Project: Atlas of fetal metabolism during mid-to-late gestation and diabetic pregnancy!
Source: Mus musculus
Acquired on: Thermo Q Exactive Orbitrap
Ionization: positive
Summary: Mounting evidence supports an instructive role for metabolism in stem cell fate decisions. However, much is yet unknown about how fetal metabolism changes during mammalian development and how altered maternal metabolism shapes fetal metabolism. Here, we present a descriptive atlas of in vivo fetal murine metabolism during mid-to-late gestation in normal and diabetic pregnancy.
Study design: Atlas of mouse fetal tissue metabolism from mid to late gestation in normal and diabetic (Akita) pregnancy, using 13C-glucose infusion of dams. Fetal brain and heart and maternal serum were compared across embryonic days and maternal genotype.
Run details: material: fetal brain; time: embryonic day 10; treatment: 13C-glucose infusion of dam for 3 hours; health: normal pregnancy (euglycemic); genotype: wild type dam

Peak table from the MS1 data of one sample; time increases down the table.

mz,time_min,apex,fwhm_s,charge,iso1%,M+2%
208.9343,23.33,5.5e3,126,-,-,-
186.9522,23.39,7.2e3,191,-,-,-
147.0550,23.39,6.3e3,18,-,-,-
164.9703,23.39,6.0e3,158,-,-,-
147.0762,23.39,5.9e3,115,-,-,-
145.9853,23.39,4.5e3,69,-,-,-
136.1119,23.45,1.1e4,35,-,-,-
212.0636,23.51,1.4e4,29,-,-,-
270.3146,23.51,6.7e3,47,-,-,-
151.0322,23.58,5.7e3,18,-,-,-
193.1699,23.58,4.5e3,18,-,-,-
178.9859,23.63,2.6e4,179,-,-,-
214.2524,23.63,1.6e4,65,-,-,-
298.3461,23.63,5.9e3,36,-,-,-
202.9632,23.63,4.8e3,115,-,-,-
140.0704,23.63,3.3e3,29,-,-,-
242.2835,23.69,2.3e4,50,1,17,-
391.9594,23.69,1.8e4,231,-,-,-
180.9813,23.69,1.1e4,187,-,-,-
196.0125,23.69,8.2e3,172,-,-,-
184.0728,23.69,8.0e3,86,-,-,-
214.9832,23.69,6.8e3,212,-,-,-
390.9628,23.69,5.3e3,136,-,-,-
388.3411,23.69,3.1e3,32,-,-,-
213.1954,23.75,4.4e3,40,-,-,-
232.1902,23.82,3.2e3,18,-,-,-
224.2003,23.87,3.3e3,51,-,-,-
288.1949,23.94,3.8e3,54,-,-,-
327.1694,23.94,3.2e3,50,-,-,-
169.0016,24.00,6.5e3,148,-,-,-
536.1640,24.00,3.5e3,43,-,-,-
193.0016,24.05,4.3e4,180,-,-,-
207.0173,24.05,6.0e3,133,-,-,-
513.9439,24.05,3.8e3,61,-,-,-
209.0600,24.05,3.8e3,29,-,-,-
206.0885,24.05,3.2e3,32,-,-,-
181.9967,24.12,6.5e3,144,-,-,-
244.2627,24.12,5.2e3,36,-,-,-
245.2101,24.12,3.1e3,25,-,-,-
239.2363,24.18,4.4e3,83,-,-,-
